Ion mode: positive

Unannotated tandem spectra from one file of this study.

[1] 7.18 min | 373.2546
- 373.255/999

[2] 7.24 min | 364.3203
- 364.320/999

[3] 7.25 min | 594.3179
- 594.318/999

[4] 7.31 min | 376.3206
- 376.321/999

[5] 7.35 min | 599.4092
- 599.409/999

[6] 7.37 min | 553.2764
- 72.964/48
- 96.862/147
- 142.855/42
- 362.751/36
- 450.772/34
- 553.279/999

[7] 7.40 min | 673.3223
- 124.087/327
- 138.066/421
- 139.988/522
- 140.068/701
- 141.958/239
- 141.983/215
- 144.982/312
- 182.985/492
- 184.985/834
- 186.981/328
- 235.169/330
- 353.268/267
- 407.258/296
- 408.264/207
- 421.234/230
- 425.268/308
- 447.250/417
- 532.347/939
- 533.351/293
- 537.303/999
- 538.306/302
- 673.322/459

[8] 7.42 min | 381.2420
- 124.087/463
- 125.986/181
- 138.066/441
- 139.988/642
- 140.068/883
- 140.996/202
- 141.958/371
- 141.983/249
- 144.982/464
- 146.980/203
- 154.061/200
- 156.042/194
- 171.149/228
- 181.122/223
- 182.985/732
- 184.985/999
- 186.981/388
- 194.117/201
- 235.169/229
- 267.171/153
- 373.252/177
- 381.242/422

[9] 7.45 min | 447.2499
- 447.250/999

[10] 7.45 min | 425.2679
- 425.268/999

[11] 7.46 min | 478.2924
- 478.292/999

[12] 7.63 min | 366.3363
- 366.336/999
